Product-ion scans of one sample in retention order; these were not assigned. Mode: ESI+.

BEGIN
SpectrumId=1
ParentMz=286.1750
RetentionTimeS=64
Product m/z|Intensity
84.0850|15
86.0956|21
110.0728|32
111.0517|12
116.0663|11
129.1004|21
130.0868|18
153.0406|100
154.0246|30
156.0771|11
185.1556|15
197.1007|13
215.1420|19
230.1186|11
END

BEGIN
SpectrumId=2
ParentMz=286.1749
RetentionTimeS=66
Product m/z|Intensity
110.0350|14
110.0693|18
129.1023|19
136.0135|22
143.1163|10
147.1118|18
152.1123|12
153.0401|100
154.0268|11
157.1128|9
169.1326|10
175.1070|12
195.1101|11
215.1398|12
END

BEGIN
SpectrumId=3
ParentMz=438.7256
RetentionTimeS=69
Product m/z|Intensity
104.0535|9
127.0516|9
129.1011|16
130.0876|9
136.0774|29
142.1220|19
147.0774|12
187.1427|100
188.1447|16
189.0889|10
215.1401|13
230.1134|12
244.1198|10
433.2044|17
END

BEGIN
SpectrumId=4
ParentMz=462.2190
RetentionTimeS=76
Product m/z|Intensity
117.0708|13
129.0653|15
129.1044|24
147.0753|25
159.0774|18
173.1259|30
187.1082|22
187.1440|15
200.1037|13
201.0814|13
201.1257|20
202.0800|19
220.1131|16
242.0998|100
END

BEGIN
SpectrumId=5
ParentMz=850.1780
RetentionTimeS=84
Product m/z|Intensity
229.1535|100
230.1555|17
231.1707|14
622.0291|3
END

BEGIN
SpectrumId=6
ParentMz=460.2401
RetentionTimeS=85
Product m/z|Intensity
86.0983|21
101.0726|16
110.0708|14
129.1030|19
130.0490|28
131.1137|14
145.0606|15
147.0753|24
173.1270|29
195.0783|17
201.0841|26
242.0983|100
243.1005|16
274.0990|18
END

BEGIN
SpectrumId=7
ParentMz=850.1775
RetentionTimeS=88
Product m/z|Intensity
229.1539|100
230.1569|13
231.1699|14
232.1719|2
622.0325|4
END

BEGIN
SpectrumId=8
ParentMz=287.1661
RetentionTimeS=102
Product m/z|Intensity
84.0831|14
86.0954|12
112.0505|45
116.0678|11
129.1006|13
131.0815|32
136.0611|100
139.0580|7
144.0779|9
147.1124|7
171.1495|10
175.1180|11
183.1489|8
230.1111|10
END

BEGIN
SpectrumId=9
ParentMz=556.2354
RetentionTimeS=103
Product m/z|Intensity
93.0451|5
110.0713|100
159.0718|5
167.0898|17
178.0564|7
195.0859|48
227.1007|8
243.1308|5
247.1244|7
248.1134|5
292.1060|6
310.1159|18
425.1407|20
556.2367|24
END

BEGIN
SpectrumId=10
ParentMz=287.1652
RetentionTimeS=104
Product m/z|Intensity
84.0785|10
86.0590|9
86.0968|19
95.0231|14
110.0733|15
112.0505|51
116.0701|13
129.1009|16
131.0818|37
136.0611|100
173.0932|9
175.1172|12
220.1037|10
258.1427|11
END

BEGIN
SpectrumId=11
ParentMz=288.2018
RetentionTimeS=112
Product m/z|Intensity
85.0865|10
86.0967|11
95.0241|11
110.0726|25
112.0304|10
112.0518|56
119.0337|19
120.0794|15
130.0705|10
136.0283|8
136.0613|100
137.0664|11
173.1292|8
254.1554|8
END

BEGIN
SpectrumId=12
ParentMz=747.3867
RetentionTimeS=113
Product m/z|Intensity
129.1027|16
147.1129|13
185.1623|15
213.1585|10
215.1427|8
244.1291|12
262.1380|20
274.1053|16
389.1330|13
448.2041|21
535.2330|25
536.2361|8
648.3149|9
747.3880|100
END

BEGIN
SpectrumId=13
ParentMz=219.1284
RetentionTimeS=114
Product m/z|Intensity
76.0219|6
84.0826|7
86.0932|10
91.0602|7
100.0485|7
103.0535|20
110.0724|100
111.0728|15
120.0806|30
127.0894|8
130.0670|6
156.0773|18
166.0607|9
172.0323|7
END

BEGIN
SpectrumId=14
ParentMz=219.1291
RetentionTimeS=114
Product m/z|Intensity
95.0583|8
110.0714|100
111.0742|5
116.0744|5
117.0752|4
120.0808|33
144.0618|5
156.0754|23
157.0727|5
158.0902|12
159.0846|6
162.0950|5
177.0974|4
187.0455|4
END

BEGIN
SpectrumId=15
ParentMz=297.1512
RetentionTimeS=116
Product m/z|Intensity
84.0822|30
110.0720|12
112.0503|44
129.1012|63
135.0304|21
136.0748|19
152.0569|100
153.0338|13
153.0540|13
165.0592|15
175.1173|9
186.1225|10
226.1136|10
279.1320|22
END

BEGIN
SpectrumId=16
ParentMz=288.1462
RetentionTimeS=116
Product m/z|Intensity
84.0773|12
95.0247|6
109.9916|6
112.0511|53
113.0546|13
129.1026|11
136.0609|100
137.0616|7
147.1086|10
173.1261|5
175.1176|5
199.1049|6
201.1288|6
244.1625|6
END

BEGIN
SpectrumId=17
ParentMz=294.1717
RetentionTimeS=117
Product m/z|Intensity
83.0602|12
84.0803|13
97.0282|11
110.0690|10
112.0509|60
120.0813|36
129.1015|39
135.0298|27
152.0560|100
153.0485|20
166.0845|15
175.1135|13
182.0818|10
197.1270|11
END

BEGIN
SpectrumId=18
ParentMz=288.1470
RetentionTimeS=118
Product m/z|Intensity
84.0818|4
95.0231|9
112.0499|69
112.0887|4
129.1016|12
130.0984|5
131.0802|5
136.0608|100
137.0653|5
147.1112|7
166.0899|5
173.1307|4
175.1174|5
258.1458|6
END

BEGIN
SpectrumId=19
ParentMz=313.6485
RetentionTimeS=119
Product m/z|Intensity
84.0806|19
86.0964|14
110.0710|100
136.0710|12
147.1131|11
167.0911|16
175.1174|13
181.1101|22
195.0903|24
203.0934|15
216.1363|11
225.0991|12
248.1102|21
253.0927|47
END

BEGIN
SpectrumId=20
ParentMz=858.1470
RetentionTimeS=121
Product m/z|Intensity
120.0792|4
166.0877|41
191.1142|4
230.1544|2
233.1547|3
237.1248|36
238.1254|5
355.1556|2
622.0295|100
623.0345|15
624.0355|4
END

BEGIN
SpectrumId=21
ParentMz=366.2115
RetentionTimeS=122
Product m/z|Intensity
110.0724|24
120.0804|27
156.0767|100
165.0564|11
168.0715|12
183.1139|26
185.0949|13
187.1026|12
189.1057|12
193.0968|10
229.1292|10
235.1201|39
253.1279|34
279.1400|11
END

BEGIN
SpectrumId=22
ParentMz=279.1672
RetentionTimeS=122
Product m/z|Intensity
84.0794|43
91.0542|14
116.0706|15
120.0805|100
121.0826|15
127.0870|15
129.1010|40
130.0865|57
136.0752|94
147.1152|42
177.0982|20
178.1019|13
186.1303|18
187.1084|50
END

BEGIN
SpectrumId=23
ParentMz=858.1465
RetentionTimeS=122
Product m/z|Intensity
120.0804|4
132.0977|4
166.0852|36
173.1319|6
233.1515|6
237.1239|53
238.1232|5
239.1243|3
240.0991|3
258.1417|3
621.9200|3
622.0322|100
623.0305|22
789.4050|3
END

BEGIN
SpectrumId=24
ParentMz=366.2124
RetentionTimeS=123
Product m/z|Intensity
84.0813|15
110.0717|67
136.0750|20
140.0838|11
156.0758|100
157.1062|12
172.0822|12
177.1019|19
183.1122|14
187.0695|13
235.1178|14
253.1288|34
279.1336|14
310.1677|11
END

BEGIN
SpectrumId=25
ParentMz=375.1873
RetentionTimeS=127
Product m/z|Intensity
84.0444|72
84.0797|39
86.0957|56
98.0244|34
102.0554|69
129.1012|48
132.1016|34
136.0396|100
139.0491|73
141.0624|33
153.0625|34
157.0599|77
181.0619|54
209.0551|42
END

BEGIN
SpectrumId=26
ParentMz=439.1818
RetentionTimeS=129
Product m/z|Intensity
103.0534|15
110.0727|7
116.0714|10
120.0802|100
121.0838|13
141.1001|9
156.0754|9
159.0740|15
159.1074|10
187.1036|6
213.0941|6
217.0991|15
235.1049|19
256.0891|12
END

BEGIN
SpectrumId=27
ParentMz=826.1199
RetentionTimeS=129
Product m/z|Intensity
146.0600|2
188.0699|53
189.0729|6
205.0963|23
206.0985|3
622.0278|100
623.0300|13
624.0323|2
END

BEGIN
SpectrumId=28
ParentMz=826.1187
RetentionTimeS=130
Product m/z|Intensity
146.0598|2
188.0702|50
189.0724|6
205.0967|21
206.0990|3
622.0299|100
623.0310|15
END

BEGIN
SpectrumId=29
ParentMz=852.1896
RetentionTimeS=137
Product m/z|Intensity
116.0712|10
132.1012|4
152.0534|3
229.1515|14
231.1695|100
232.1690|9
261.1439|4
345.1733|3
531.1812|3
568.3064|3
621.9644|3
622.0297|31
623.0321|3
646.3181|3
END

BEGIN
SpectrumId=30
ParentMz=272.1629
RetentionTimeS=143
Product m/z|Intensity
84.0440|11
84.0812|24
86.0969|11
102.0555|22
110.0719|31
112.0504|33
120.0804|18
129.1014|22
136.0612|100
137.0646|12
147.1112|20
159.0787|11
183.1466|25
211.1423|23
END

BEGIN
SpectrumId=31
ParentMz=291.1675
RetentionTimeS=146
Product m/z|Intensity
84.0807|33
110.0712|38
120.0814|27
129.1021|90
130.0862|18
135.0293|22
136.0616|68
137.0613|21
152.0558|100
153.0410|24
156.0761|20
175.1179|21
199.1040|15
237.1316|18
END

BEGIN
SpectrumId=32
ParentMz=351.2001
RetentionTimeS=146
Product m/z|Intensity
84.0474|29
84.0811|28
86.0968|30
110.0702|50
120.0803|68
129.1020|71
130.0887|25
141.0674|28
141.1008|68
147.1108|40
156.0776|36
169.0969|35
201.1230|40
279.1341|100
END

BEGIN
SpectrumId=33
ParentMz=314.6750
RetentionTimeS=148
Product m/z|Intensity
110.0711|39
116.0692|38
127.0862|49
129.1020|75
136.0746|30
143.1186|82
147.1138|31
155.0829|58
156.0753|31
171.1129|33
173.1278|40
175.1182|100
189.0853|34
229.1542|47
END

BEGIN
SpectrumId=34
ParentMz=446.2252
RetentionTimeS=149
Product m/z|Intensity
129.1022|39
136.0618|100
143.1181|51
147.0762|30
152.0549|25
171.1118|43
173.1282|43
187.1070|38
199.1786|27
200.1379|27
201.0871|31
201.1223|52
229.1180|29
244.1301|26
END

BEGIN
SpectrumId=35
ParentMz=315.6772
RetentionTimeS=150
Product m/z|Intensity
84.0813|37
86.0981|36
116.0711|44
126.0560|50
127.0889|57
129.1015|100
130.0897|37
136.0755|35
147.1110|56
155.0818|87
158.0905|40
175.1194|73
183.1470|40
189.0841|60
END

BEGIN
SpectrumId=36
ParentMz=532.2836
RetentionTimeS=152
Product m/z|Intensity
129.1003|24
155.0800|22
159.0922|100
171.1111|23
185.0899|17
185.1308|16
187.0806|20
187.1042|19
201.0870|20
201.1226|18
204.1350|54
215.1395|22
217.0772|20
390.2157|16
END

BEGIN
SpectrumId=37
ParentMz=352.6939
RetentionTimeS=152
Product m/z|Intensity
110.0706|23
116.0707|39
120.0802|100
129.1005|60
130.0892|37
136.0746|80
141.0638|32
147.1115|50
156.0783|22
169.0592|26
171.0769|24
189.0884|43
199.1072|22
217.0839|30
END

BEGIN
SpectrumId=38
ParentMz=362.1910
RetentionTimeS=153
Product m/z|Intensity
84.0439|42
84.0801|22
86.0953|30
101.0714|18
102.0522|29
110.0731|28
112.0762|36
129.1017|23
132.1025|26
140.0692|100
158.0856|24
159.0767|17
197.1273|20
203.1034|49
END

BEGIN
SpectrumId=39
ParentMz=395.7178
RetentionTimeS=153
Product m/z|Intensity
84.0806|42
110.0706|39
120.0804|56
129.1022|100
130.0864|40
141.1030|45
147.1135|71
184.0728|38
185.0929|65
186.1229|69
201.1224|47
203.1006|35
246.1824|42
314.1386|42
END

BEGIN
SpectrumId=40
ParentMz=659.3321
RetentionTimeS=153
Product m/z|Intensity
126.0918|27
129.1024|43
187.1060|46
195.1134|30
201.1047|32
217.1145|27
228.1333|25
242.1496|23
244.1290|27
285.1558|24
433.1738|37
473.2346|25
530.2220|100
659.3243|36
END

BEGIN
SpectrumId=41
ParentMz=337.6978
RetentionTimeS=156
Product m/z|Intensity
102.0539|31
110.0708|48
115.0879|35
120.0818|34
129.1023|100
130.0855|37
136.0758|81
143.0797|38
147.1132|48
156.0766|31
159.0766|28
175.1175|40
193.0975|29
204.1363|59
END

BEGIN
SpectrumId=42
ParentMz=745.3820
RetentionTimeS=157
Product m/z|Intensity
129.0660|3
175.1196|11
187.1133|4
216.0948|3
231.0998|3
242.1152|2
287.1328|3
316.1189|2
329.1465|6
472.2418|3
488.2779|7
742.3786|5
743.3732|3
745.3833|100
END

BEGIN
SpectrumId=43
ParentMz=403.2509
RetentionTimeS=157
Product m/z|Intensity
86.0948|90
102.0550|94
110.0692|38
116.0705|86
129.1015|78
143.1185|62
155.0824|37
173.0922|72
173.1266|50
185.1645|100
191.1021|51
197.1274|60
215.1375|44
227.1022|39
END

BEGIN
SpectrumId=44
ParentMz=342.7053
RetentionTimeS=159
Product m/z|Intensity
86.0952|21
110.0707|18
116.0706|18
129.1013|32
136.0746|17
143.1176|41
158.0929|17
175.1196|100
183.1483|66
215.1368|19
229.1540|27
287.1363|18
304.1580|21
309.1447|18
END

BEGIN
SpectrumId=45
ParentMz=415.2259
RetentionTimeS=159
Product m/z|Intensity
129.1010|33
143.1170|31
147.0764|28
147.1113|28
157.1322|63
171.1113|27
173.0905|56
185.0917|33
187.1049|28
201.0853|51
201.1213|56
203.1017|100
215.1392|32
229.1535|27
END

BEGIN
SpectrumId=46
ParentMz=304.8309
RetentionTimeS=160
Product m/z|Intensity
84.0449|25
84.0809|43
86.0948|21
110.0715|100
129.1019|66
130.0889|22
147.1127|23
156.0764|26
166.0596|25
178.1335|25
187.1068|18
201.1217|23
217.0806|19
237.1370|33
END

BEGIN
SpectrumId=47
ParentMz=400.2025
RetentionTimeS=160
Product m/z|Intensity
86.0961|16
110.0714|24
129.1028|29
130.0852|15
143.1171|35
145.0965|29
156.0756|28
157.0948|22
157.1318|17
171.1130|22
173.0912|17
187.1062|31
217.1174|100
243.1087|22
END

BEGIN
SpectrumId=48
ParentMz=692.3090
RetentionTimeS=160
Product m/z|Intensity
148.0620|24
173.1272|75
201.1219|100
231.0977|19
249.1080|28
274.1018|21
288.1190|19
304.1326|23
306.1273|21
345.1387|25
387.1899|24
403.1444|29
492.1938|21
674.2968|19
END

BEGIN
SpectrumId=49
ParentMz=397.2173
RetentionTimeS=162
Product m/z|Intensity
102.0547|28
110.0720|22
120.0796|100
129.1016|73
136.0756|99
140.0724|23
147.1122|25
156.0758|31
159.0748|26
182.0802|23
184.1088|27
185.0887|28
187.1070|100
189.0876|24
END

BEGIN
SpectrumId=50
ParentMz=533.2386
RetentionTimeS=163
Product m/z|Intensity
141.1020|66
143.0811|43
143.1167|44
159.0743|34
169.0977|100
171.0775|51
173.0917|78
187.0735|27
187.1065|46
188.1003|34
201.1206|40
203.1021|27
221.0953|52
318.1442|90
END

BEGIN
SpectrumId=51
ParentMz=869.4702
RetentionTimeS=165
Product m/z|Intensity
229.1528|2
245.1850|7
325.1859|11
326.1836|3
341.1809|3
358.2071|9
399.1766|3
551.3235|4
568.3434|11
569.3426|2
626.3140|6
627.3160|4
639.3899|3
869.4738|100
END

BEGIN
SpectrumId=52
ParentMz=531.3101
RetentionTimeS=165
Product m/z|Intensity
86.0959|26
130.0503|36
147.0760|95
173.1280|43
183.1126|67
184.0598|13
185.0919|12
187.1435|30
197.1269|12
201.0870|41
201.1215|71
215.1378|21
218.1123|100
296.1944|42
END

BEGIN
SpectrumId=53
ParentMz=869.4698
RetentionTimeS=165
Product m/z|Intensity
136.0579|7
187.1029|8
229.1247|6
229.1515|7
244.1281|10
244.1682|7
296.1527|6
325.1896|15
326.1418|6
358.2073|11
551.3337|7
568.3388|11
626.3124|11
869.4662|100
END

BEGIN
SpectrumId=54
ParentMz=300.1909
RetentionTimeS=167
Product m/z|Intensity
83.0592|12
84.0456|21
84.0798|42
86.0956|28
91.0515|10
95.0631|11
102.0531|10
110.0720|100
116.0706|31
120.0841|20
129.1020|21
156.0758|46
158.0873|13
200.1322|11
END

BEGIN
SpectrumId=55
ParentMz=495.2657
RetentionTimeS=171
Product m/z|Intensity
129.1011|86
143.1182|65
187.1428|100
197.1278|36
200.1022|31
201.1222|33
215.1390|88
216.1365|40
217.0824|30
217.1339|46
231.0968|43
277.1173|34
318.1795|35
433.2099|30
END

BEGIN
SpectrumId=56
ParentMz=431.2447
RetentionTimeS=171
Product m/z|Intensity
86.0967|100
102.0546|50
110.0709|30
118.0864|29
129.1030|34
143.1181|32
155.0814|39
157.1336|72
173.0929|85
183.1131|100
185.1276|40
199.1798|28
201.0857|53
229.1165|58
END

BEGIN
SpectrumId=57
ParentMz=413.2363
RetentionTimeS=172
Product m/z|Intensity
110.0699|100
116.0696|84
120.0808|32
129.1014|73
136.0753|29
155.0801|30
156.0766|64
167.0822|32
171.1138|84
173.1322|31
181.0957|88
183.1139|31
185.0920|42
199.1049|44
END

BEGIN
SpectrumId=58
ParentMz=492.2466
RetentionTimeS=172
Product m/z|Intensity
86.0962|54
104.0526|39
113.0703|77
129.1030|45
159.0745|39
161.0728|61
187.1434|47
189.0686|37
197.1272|84
203.1030|32
215.1366|51
221.0945|52
254.1468|100
272.1604|30
END

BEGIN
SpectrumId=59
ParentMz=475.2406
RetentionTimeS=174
Product m/z|Intensity
84.0448|27
110.0708|30
129.1020|100
136.0738|32
157.0966|30
159.0764|31
169.1334|27
173.1291|27
183.1109|38
187.1037|30
201.1219|55
215.1376|38
228.1351|32
247.1130|33
END

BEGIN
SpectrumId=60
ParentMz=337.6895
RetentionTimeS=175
Product m/z|Intensity
84.0818|31
110.0703|38
112.0870|21
120.0807|54
129.1008|100
130.0846|22
136.0743|56
143.1153|40
174.0773|40
175.1133|29
189.0316|48
190.0328|48
244.1318|21
321.1530|23
END

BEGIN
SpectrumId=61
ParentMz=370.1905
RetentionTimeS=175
Product m/z|Intensity
86.0955|33
110.0706|100
129.1024|35
130.0861|26
156.0768|28
193.0965|14
201.1233|23
209.1068|18
228.1375|17
238.1297|20
253.0905|29
262.1373|17
266.1257|32
267.1242|15
END

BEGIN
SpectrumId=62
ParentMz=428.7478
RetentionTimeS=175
Product m/z|Intensity
86.0950|38
136.0737|38
145.0969|38
155.0809|45
185.1305|30
185.1631|78
187.1067|42
189.1187|30
202.0827|31
213.1588|34
215.1384|100
228.1316|49
229.1187|48
243.1325|72
END

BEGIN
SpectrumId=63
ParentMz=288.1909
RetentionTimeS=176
Product m/z|Intensity
84.0778|22
86.0947|37
95.0655|9
103.0545|18
113.0885|7
116.0732|13
120.0815|7
129.1026|100
130.0931|15
131.1108|6
136.0767|7
156.0831|10
158.0944|7
175.1172|12
END

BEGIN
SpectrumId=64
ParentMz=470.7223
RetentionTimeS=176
Product m/z|Intensity
129.1003|30
143.1176|29
147.0753|29
156.0772|23
187.1062|21
215.1370|33
217.0810|32
217.1160|34
227.1751|20
228.1305|20
229.1208|20
243.1079|30
244.1280|100
246.1431|22
END

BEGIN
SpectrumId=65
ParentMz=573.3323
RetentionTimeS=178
Product m/z|Intensity
86.0973|25
155.0793|27
156.0777|28
173.1270|22
175.1173|39
185.0908|57
201.1204|29
215.1388|59
216.0986|24
217.0806|30
229.1194|43
229.1526|72
259.1391|35
573.3356|100
END

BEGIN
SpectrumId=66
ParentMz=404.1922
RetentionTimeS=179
Product m/z|Intensity
86.0955|9
110.0714|12
129.1019|12
130.0650|17
132.0805|24
144.0795|32
145.0983|7
159.0914|100
160.0949|12
170.0607|13
187.0858|10
187.1075|11
203.0809|7
245.0915|22
END

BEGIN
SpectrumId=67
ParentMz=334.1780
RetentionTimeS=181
Product m/z|Intensity
84.0444|14
84.0817|20
86.0969|61
101.0702|17
102.0584|16
118.0654|14
120.0823|19
132.0805|17
141.1001|17
144.0777|26
146.0587|45
159.0872|25
170.0580|15
188.0704|100
END

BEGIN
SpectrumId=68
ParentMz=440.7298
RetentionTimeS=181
Product m/z|Intensity
110.0715|53
129.1023|43
136.0748|26
181.1071|28
187.1071|35
189.1216|22
201.1231|100
209.1017|29
215.1388|23
216.0948|19
229.1175|25
239.1139|36
310.1514|36
437.2156|42
END

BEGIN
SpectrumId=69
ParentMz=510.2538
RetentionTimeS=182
Product m/z|Intensity
129.1027|43
157.0600|42
175.0719|25
199.1056|27
203.0662|71
215.1407|64
217.0830|33
258.1428|25
260.0880|100
279.1287|30
327.1663|36
345.1739|43
373.1678|36
447.2165|27
END

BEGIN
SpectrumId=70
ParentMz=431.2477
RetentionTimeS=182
Product m/z|Intensity
86.0951|100
116.0680|46
120.0784|60
129.1022|66
130.0859|57
143.1178|51
155.0795|41
159.0904|39
172.1072|46
173.0938|45
185.1657|48
197.1270|54
199.1790|68
201.0853|42
END

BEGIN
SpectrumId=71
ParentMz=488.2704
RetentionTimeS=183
Product m/z|Intensity
86.0954|59
129.1022|50
143.1172|63
159.0755|68
171.1140|72
185.0927|60
187.0694|100
197.1299|45
200.1400|52
201.1228|51
215.1384|40
243.1344|40
258.1064|50
286.1377|55
END

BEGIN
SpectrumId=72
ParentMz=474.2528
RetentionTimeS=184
Product m/z|Intensity
86.0958|85
110.0720|54
129.1015|55
130.0520|48
147.0772|40
155.0800|35
173.1276|58
181.0617|31
185.1624|34
187.1037|38
187.1445|60
197.1279|50
199.1798|36
215.1392|100
END

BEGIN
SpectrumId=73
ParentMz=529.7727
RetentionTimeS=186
Product m/z|Intensity
86.0975|20
147.0751|21
171.1126|17
187.1066|30
201.1208|17
215.1389|16
228.1319|17
229.1534|100
230.1546|19
242.1491|42
244.1286|25
272.1596|40
302.1320|21
329.1767|17
END

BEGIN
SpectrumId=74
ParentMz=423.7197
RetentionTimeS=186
Product m/z|Intensity
86.0965|45
102.0563|26
120.0782|82
129.1024|43
143.1165|100
147.0740|18
171.1117|32
175.1180|20
182.0791|24
183.1133|18
201.1219|21
215.1398|25
217.0840|24
245.0748|40
END

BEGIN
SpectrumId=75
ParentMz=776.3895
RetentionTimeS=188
Product m/z|Intensity
201.1224|11
227.1020|13
228.1362|10
233.1558|12
242.1503|10
244.1297|12
286.1408|12
291.1276|13
373.1707|26
388.1836|100
389.1851|32
498.2339|10
516.2371|10
776.3927|14
END

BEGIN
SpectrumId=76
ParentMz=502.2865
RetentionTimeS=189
Product m/z|Intensity
86.0971|95
129.1026|46
143.1165|91
147.0762|77
157.0963|61
171.1126|72
173.1290|65
185.0927|71
185.1296|53
187.1070|54
197.1309|100
215.1403|79
242.1488|59
243.1330|68
END

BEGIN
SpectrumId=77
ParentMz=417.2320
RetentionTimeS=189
Product m/z|Intensity
86.0975|85
110.0685|35
129.1027|63
143.1160|69
159.1112|41
173.1275|60
183.1098|46
187.1082|42
197.1252|46
201.1205|67
215.1366|100
225.1204|26
229.1167|36
229.1535|79
END

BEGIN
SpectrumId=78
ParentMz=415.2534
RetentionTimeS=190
Product m/z|Intensity
86.0970|46
110.0692|56
116.0713|29
129.1021|70
130.0856|35
143.1175|58
155.0832|27
158.0980|38
159.1127|61
173.1299|29
187.1419|28
201.1226|38
215.1374|50
229.1556|100
END

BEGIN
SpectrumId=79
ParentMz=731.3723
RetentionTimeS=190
Product m/z|Intensity
136.0739|14
215.1384|100
229.1529|17
230.1123|53
243.1334|27
274.1010|57
344.1799|18
387.1868|28
398.2020|36
403.1438|22
488.2336|16
502.2611|13
516.2292|48
731.3705|26
END

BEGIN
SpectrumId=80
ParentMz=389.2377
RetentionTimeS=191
Product m/z|Intensity
84.0442|23
84.0810|30
86.0965|45
110.0698|29
120.0796|44
127.0878|22
129.1017|42
132.1020|23
136.0730|28
143.1194|100
147.1103|20
157.1324|21
173.1244|24
183.1108|20
END

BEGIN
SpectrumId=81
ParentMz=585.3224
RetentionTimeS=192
Product m/z|Intensity
116.0703|41
129.1024|36
147.0754|38
185.0932|70
185.1622|39
187.1068|55
197.1283|54
200.1377|59
201.1216|49
213.1599|52
215.1008|42
215.1391|34
286.1397|100
300.1548|48
END

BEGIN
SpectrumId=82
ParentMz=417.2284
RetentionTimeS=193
Product m/z|Intensity
86.0962|92
110.0688|44
120.0810|100
127.0848|40
129.1008|32
143.1161|30
157.1309|35
169.1334|88
173.0917|26
175.1161|32
187.1428|40
197.1290|46
217.1310|33
272.1605|29
END

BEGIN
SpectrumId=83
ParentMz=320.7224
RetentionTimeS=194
Product m/z|Intensity
84.0821|16
86.0966|23
110.0698|9
120.0812|12
129.1022|51
130.0856|36
143.1176|75
147.1118|64
171.1126|11
185.1647|21
199.1800|15
226.1544|19
244.1652|100
245.1683|14
END

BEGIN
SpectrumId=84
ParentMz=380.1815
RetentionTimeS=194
Product m/z|Intensity
84.0790|24
103.0547|25
110.0712|57
120.0807|100
129.1016|55
136.0762|26
156.0770|48
166.0847|49
169.1311|24
175.0818|21
186.1246|25
187.1078|36
200.0685|34
201.0748|23
END

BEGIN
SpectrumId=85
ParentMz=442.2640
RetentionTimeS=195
Product m/z|Intensity
86.0968|20
110.0706|20
116.0704|15
127.0862|16
129.1026|11
141.1029|14
143.1183|10
155.0809|20
155.1166|24
183.1107|19
200.1380|100
201.1393|14
215.1384|30
228.1329|23
END

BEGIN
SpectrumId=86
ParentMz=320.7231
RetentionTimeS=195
Product m/z|Intensity
84.0818|16
86.0981|23
110.0704|32
120.0809|100
121.0848|16
129.1021|75
130.0863|33
143.1180|70
147.1133|51
156.0770|14
177.0536|13
199.1806|30
226.1537|25
244.1635|100
END

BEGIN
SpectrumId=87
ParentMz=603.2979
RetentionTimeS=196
Product m/z|Intensity
86.0958|23
129.0998|15
143.1179|100
148.0604|15
171.1108|56
201.1240|29
215.1362|24
228.1338|95
229.1203|17
244.0963|14
263.0878|56
286.1380|20
313.2213|45
357.1623|12
END

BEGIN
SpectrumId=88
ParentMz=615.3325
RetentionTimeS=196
Product m/z|Intensity
143.1170|33
171.1115|29
187.1050|41
197.1286|39
201.1209|37
203.1025|25
217.1186|100
223.1043|29
227.1020|25
230.0739|39
242.1472|27
243.1293|26
244.0915|27
272.1638|28
END

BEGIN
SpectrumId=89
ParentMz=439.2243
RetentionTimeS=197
Product m/z|Intensity
110.0696|24
120.0810|23
143.1172|47
171.1109|23
199.1073|20
213.1205|42
215.1376|100
221.1035|22
227.1006|21
229.1577|23
267.1013|21
354.1725|22
356.1436|29
424.1449|18
END

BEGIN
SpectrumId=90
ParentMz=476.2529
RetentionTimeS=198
Product m/z|Intensity
86.0964|50
120.0807|34
129.1004|39
136.0754|48
141.1019|31
147.0740|28
169.0986|32
183.1114|53
186.1233|82
187.1067|39
200.1403|36
201.1241|24
228.1330|100
243.1325|27
END

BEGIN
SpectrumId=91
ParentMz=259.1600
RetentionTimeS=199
Product m/z|Intensity
84.0802|100
110.0730|54
115.0844|15
116.0692|12
120.0769|24
129.1026|61
130.0683|12
130.0949|14
147.1123|15
159.0886|19
167.0874|13
170.0589|35
175.1172|84
196.0704|14
END

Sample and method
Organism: Mus musculus
Acquired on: maXis
This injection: background: antibiotic treated (ampicillin, vancomycin, neomycin, metronidazole); treatment: gavage of Taurocholic acid; method: C18 reverse phase, ESI positive, maXis Impact HD; health: healthy; material: duodenum; extract: methanol-water (7:3)
Project: Antibiotic Mice All Tissue
MassIVE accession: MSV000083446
